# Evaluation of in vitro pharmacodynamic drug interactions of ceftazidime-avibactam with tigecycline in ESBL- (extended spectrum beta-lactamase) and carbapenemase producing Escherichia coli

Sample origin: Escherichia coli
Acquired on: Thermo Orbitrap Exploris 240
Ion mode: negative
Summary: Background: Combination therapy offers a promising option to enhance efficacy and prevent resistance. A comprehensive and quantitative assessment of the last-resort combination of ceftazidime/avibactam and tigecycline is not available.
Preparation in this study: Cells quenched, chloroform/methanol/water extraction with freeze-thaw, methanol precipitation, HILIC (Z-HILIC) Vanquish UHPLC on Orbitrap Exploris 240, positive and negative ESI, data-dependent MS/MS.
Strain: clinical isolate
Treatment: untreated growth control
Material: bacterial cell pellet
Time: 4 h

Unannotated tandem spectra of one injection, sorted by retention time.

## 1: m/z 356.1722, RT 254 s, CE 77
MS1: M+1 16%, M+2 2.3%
85.960 95
89.414 94
115.122 100
147.554 99
165.260 89
318.668 96

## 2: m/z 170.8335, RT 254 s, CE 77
73.013 61
154.070 63
170.834 100

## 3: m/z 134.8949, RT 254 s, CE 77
84.119 5
99.926 13
134.895 100

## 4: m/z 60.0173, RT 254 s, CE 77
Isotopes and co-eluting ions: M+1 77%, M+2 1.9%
60.017 100

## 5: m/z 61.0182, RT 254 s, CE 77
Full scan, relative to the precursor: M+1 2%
61.018 100

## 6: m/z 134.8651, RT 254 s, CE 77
91.120 2
99.926 5
134.866 100

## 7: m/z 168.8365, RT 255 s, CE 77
48.495 58
49.095 49
54.586 59
55.142 49
72.009 73
90.706 47
152.063 60
168.837 100

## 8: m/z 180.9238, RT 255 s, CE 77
47.868 19
49.122 20
54.314 18
83.025 100
104.638 18
112.923 20
114.793 17
119.252 17
153.402 19
176.347 17

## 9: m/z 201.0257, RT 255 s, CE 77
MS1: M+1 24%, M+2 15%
51.038 13
59.014 100
95.124 13
189.833 15

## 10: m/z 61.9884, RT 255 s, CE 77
45.994 7
61.988 100

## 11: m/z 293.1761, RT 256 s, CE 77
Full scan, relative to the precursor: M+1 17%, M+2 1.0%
71.014 5
192.116 7
193.161 3
218.095 3
220.147 48
221.155 100
236.106 49
274.881 6
293.178 4

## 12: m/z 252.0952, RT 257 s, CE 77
59.003 23
103.067 19
153.066 56
170.092 100

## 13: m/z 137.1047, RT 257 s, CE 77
99.926 1
137.105 100

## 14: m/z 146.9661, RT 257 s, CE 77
45.994 3
61.988 100
71.050 14

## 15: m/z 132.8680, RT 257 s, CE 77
45.827 2
53.750 2
121.812 2
132.868 100

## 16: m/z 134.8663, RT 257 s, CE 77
99.926 7
120.120 2
134.866 100

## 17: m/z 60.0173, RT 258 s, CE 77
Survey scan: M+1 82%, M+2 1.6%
60.017 100

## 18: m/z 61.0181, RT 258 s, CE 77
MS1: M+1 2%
61.018 100

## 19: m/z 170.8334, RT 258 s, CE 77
68.183 33
111.603 32
119.412 30
170.834 100

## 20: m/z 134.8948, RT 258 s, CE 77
99.926 11
134.895 100

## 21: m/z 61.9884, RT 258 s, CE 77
45.994 7
61.988 100

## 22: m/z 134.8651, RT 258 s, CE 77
62.644 2
86.709 2
99.926 4
134.866 100

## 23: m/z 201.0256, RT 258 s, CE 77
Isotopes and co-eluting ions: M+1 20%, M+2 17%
55.067 14
59.014 100
97.440 14

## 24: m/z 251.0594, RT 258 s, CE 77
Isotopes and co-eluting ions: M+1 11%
54.879 91
107.359 87
117.128 100
126.161 96
138.294 93
155.460 87
178.384 92

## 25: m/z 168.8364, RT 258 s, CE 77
53.924 40
134.093 34
152.062 62
168.837 100

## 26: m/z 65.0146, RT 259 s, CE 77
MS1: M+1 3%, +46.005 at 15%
45.708 3
65.015 100

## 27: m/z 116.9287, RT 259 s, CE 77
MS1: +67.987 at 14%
56.928 5
59.990 5
70.073 5
99.926 34
103.994 5
116.929 100

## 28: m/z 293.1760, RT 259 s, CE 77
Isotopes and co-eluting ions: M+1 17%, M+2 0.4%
71.014 6
96.960 5
192.116 10
220.147 59
221.155 100
236.106 64
274.881 5
293.178 3

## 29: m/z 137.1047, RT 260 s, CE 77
47.057 1
137.105 100

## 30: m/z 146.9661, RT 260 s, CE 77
45.994 5
61.988 100
71.050 10

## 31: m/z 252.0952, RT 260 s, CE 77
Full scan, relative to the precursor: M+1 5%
63.985 18
72.009 26
153.066 36
170.092 100

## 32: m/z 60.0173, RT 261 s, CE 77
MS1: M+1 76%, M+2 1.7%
60.017 100

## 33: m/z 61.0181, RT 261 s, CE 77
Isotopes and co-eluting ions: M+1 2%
61.018 100

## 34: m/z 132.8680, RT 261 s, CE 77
51.008 2
90.559 2
92.093 2
132.868 100

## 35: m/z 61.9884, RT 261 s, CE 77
45.994 7
61.988 100

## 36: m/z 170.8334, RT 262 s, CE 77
154.069 46
160.834 33
170.834 100

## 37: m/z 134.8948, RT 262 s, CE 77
77.450 6
99.926 13
134.895 100

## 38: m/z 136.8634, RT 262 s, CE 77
90.096 7
136.863 100

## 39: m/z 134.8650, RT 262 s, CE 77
99.925 3
102.926 2
134.866 100

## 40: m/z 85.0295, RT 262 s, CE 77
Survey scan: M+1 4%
64.554 40
85.030 100

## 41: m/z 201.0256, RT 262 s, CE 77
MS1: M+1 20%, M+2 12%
58.086 9
59.014 100
96.113 9
183.013 10
191.779 11

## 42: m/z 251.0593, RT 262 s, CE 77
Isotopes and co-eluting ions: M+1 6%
51.785 74
53.683 79
59.816 91
70.931 93
102.634 83
151.516 100
200.541 82

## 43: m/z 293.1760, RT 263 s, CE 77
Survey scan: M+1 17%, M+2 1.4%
71.014 9
192.116 7
193.160 3
220.147 56
221.155 100
236.106 65
274.882 7
293.180 5

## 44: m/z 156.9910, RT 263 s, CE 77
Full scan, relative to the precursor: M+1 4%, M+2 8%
59.014 100
75.045 12

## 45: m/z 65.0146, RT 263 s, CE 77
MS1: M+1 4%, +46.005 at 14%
65.015 100

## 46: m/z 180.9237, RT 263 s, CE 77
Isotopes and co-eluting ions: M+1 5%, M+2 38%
44.707 11
83.025 100
95.460 12
103.244 11
180.924 10

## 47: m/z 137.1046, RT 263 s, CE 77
46.001 1
90.096 1
137.105 100

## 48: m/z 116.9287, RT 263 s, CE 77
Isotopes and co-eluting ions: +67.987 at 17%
51.991 5
71.037 5
90.869 5
91.039 5
99.926 38
116.929 100

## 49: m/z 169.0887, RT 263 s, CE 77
72.740 43
152.063 100
153.487 43

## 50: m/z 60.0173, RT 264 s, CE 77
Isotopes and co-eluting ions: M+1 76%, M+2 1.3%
60.017 100

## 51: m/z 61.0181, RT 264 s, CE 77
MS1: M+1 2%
61.018 100

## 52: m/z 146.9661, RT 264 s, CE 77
45.994 4
61.988 100
71.050 9

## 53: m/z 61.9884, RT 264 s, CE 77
45.994 7
61.988 100

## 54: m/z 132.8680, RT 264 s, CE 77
40.852 3
46.078 2
48.357 2
53.955 3
57.850 2
73.220 2
111.690 2
132.868 100

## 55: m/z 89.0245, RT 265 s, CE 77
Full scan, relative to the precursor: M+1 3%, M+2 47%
43.019 26
89.025 100

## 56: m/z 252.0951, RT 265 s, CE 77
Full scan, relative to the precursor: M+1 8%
153.065 44
170.092 100
198.999 16
213.148 15

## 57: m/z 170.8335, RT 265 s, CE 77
67.887 33
83.982 30
154.069 52
170.834 100

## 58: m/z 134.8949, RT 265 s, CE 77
49.969 7
99.926 10
134.895 100

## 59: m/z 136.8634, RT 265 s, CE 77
47.927 6
136.863 100

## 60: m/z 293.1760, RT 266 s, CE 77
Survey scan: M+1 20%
71.014 4
192.116 4
193.159 3
218.094 4
220.147 56
221.155 100
236.106 58
274.882 4

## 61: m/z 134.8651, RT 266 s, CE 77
69.033 2
99.926 6
134.866 100

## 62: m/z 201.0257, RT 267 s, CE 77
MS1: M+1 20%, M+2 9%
56.131 9
59.014 100
65.023 10
65.582 9
74.411 10
78.532 9
103.174 8
152.246 10

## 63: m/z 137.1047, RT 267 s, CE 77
90.096 1
93.046 1
137.105 100

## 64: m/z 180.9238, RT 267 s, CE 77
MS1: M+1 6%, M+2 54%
41.015 24
52.986 22
61.035 16
83.025 100

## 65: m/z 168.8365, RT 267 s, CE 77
72.009 40
152.062 65
168.837 100

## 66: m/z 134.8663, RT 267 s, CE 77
63.915 2
99.926 4
134.866 100

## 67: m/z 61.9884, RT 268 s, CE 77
45.994 7
61.988 100

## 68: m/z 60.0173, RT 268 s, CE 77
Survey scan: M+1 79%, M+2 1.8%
60.017 100

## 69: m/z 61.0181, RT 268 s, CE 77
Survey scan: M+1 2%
61.018 100

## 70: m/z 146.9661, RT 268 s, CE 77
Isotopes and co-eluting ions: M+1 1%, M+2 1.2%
45.994 4
61.988 100
71.050 10

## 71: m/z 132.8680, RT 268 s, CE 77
45.840 2
52.213 2
54.866 2
64.058 2
66.023 2
105.647 2
132.868 100

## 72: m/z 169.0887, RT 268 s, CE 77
41.423 35
41.541 42
45.299 35
56.416 40
56.774 35
152.063 100
152.461 40

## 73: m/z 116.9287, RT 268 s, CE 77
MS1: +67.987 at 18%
50.928 6
60.025 5
99.926 35
116.929 100

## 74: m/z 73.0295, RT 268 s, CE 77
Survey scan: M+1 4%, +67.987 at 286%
49.516 5
73.030 100
